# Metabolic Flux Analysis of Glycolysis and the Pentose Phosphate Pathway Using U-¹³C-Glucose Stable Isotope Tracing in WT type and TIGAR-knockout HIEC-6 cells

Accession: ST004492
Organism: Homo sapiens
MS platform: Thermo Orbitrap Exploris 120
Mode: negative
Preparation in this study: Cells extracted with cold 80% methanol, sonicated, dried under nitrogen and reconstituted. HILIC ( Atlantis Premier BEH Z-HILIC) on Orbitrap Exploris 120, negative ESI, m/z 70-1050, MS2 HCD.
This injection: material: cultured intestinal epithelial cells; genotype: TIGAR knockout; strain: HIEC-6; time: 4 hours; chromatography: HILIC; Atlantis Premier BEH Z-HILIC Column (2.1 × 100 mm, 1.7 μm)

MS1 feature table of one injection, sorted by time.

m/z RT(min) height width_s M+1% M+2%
94.925 4.02 1.8e5 4 - -
195.906 4.02 8.9e5 4 - -
163.840 4.02 4.2e5 1 - -
117.929 4.03 1.0e6 4 6 -
160.935 4.03 7.0e5 1 - -
236.953 4.03 5.7e5 1 - -
114.934 4.03 4.4e5 1 - -
272.883 4.03 3.2e5 1 - -
176.895 4.03 3.1e5 2 - -
192.911 4.03 3.0e5 5 - -
118.927 4.03 2.8e5 5 - -
142.925 4.03 1.8e5 1 - -
139.043 4.03 3.7e5 1 - -
88.040 4.03 2.0e5 1 - -
119.017 4.04 2.7e5 1 - -
480.985 4.04 1.5e6 2 - -
649.009 4.04 1.0e6 4 - -
731.012 4.04 1.0e6 2 - -
567.006 4.04 9.1e5 1 - -
319.095 4.04 6.9e5 1 - -
727.992 4.04 5.9e5 1 - -
645.989 4.04 5.2e5 2 44 -
562.988 4.04 5.2e5 1 - -
509.021 4.04 5.0e5 1 - -
316.979 4.04 4.8e5 1 - -
447.035 4.04 3.6e5 1 - -
563.986 4.05 1.1e6 2 - -
127.001 4.05 1.1e6 5 - -
644.991 4.05 4.5e5 2 - -
70.449 4.05 1.3e6 1 - -
619.020 4.05 1.1e6 6 - -
469.007 4.05 1.3e6 1 - -
364.979 4.05 1.3e6 4 - -
198.976 4.05 1.2e6 5 - -
288.014 4.05 1.0e6 2 - -
398.982 4.05 8.3e5 2 - -
854.999 4.05 7.0e5 4 - -
76.256 4.05 4.8e5 2 - -
70.337 4.05 3.8e5 1 - -
79.561 4.06 1.8e6 2 - -
370.017 4.06 1.6e6 3 - -
633.001 4.06 1.4e6 9 - -
862.034 4.06 1.3e6 2 - -
373.011 4.06 1.1e6 4 - -
126.003 4.06 7.6e5 2 - -
291.007 4.06 1.4e6 6 - -
537.017 4.06 1.2e6 6 - -
606.750 4.06 8.5e5 6 - -
88.672 4.06 8.2e5 7 - -
1014.029 4.06 7.6e5 2 - -
96.757 4.06 6.8e5 4 - -
252.047 4.06 6.5e5 2 - -
137.759 4.06 6.0e5 9 - -
986.011 4.06 6.0e5 2 - -
97.784 4.06 5.9e5 1 - -
498.056 4.07 1.5e6 3 - -
334.050 4.07 1.4e6 2 - -
772.997 4.07 1.2e6 4 - -
692.991 4.07 1.0e6 7 - -
70.449 4.07 1.8e6 9 - -
554.040 4.07 1.8e6 9 - -
662.062 4.07 1.6e6 2 - -
701.023 4.07 1.5e6 4 - -
416.053 4.07 1.5e6 3 - -
282.976 4.07 1.5e6 4 - -
118.970 4.07 1.3e6 5 - -
106.784 4.07 1.1e6 4 - -
783.026 4.07 9.8e5 2 - -
455.013 4.07 9.3e5 6 - -
446.982 4.07 7.3e5 6 - -
306.021 4.07 6.5e5 2 - -
170.043 4.08 1.7e6 4 - -
580.059 4.08 1.7e6 3 - -
826.068 4.08 1.1e6 3 - -
209.004 4.08 8.8e5 3 - -
920.046 4.08 1.7e6 4 70 -
610.988 4.08 9.9e5 5 - -
1043.552 4.08 9.6e5 10 - -
79.561 4.09 1.8e6 2 - -
528.985 4.09 9.8e5 3 - -
308.031 4.09 8.0e5 5 - -
716.063 4.09 7.3e5 9 - -
117.258 4.09 5.7e5 9 - -
106.895 4.09 4.3e5 2 - -
1014.030 4.09 1.7e6 2 - -
800.049 4.09 1.2e6 9 - -
472.037 4.09 8.9e5 10 - -
178.761 4.09 4.9e5 5 - -
447.035 4.09 4.4e5 2 - -
551.054 4.10 1.5e6 9 - -
97.784 4.10 4.0e5 2 - -
79.561 4.11 1.7e6 6 - -
1014.531 4.11 1.1e6 5 - -
492.990 4.11 1.1e6 8 - -
96.757 4.11 5.8e5 1 - -
158.260 4.11 5.2e5 8 - -
480.001 4.12 8.7e5 5 - -
345.015 4.12 7.8e5 3 - -
76.256 4.12 5.4e5 2 - -
828.922 4.12 3.5e5 1 - -
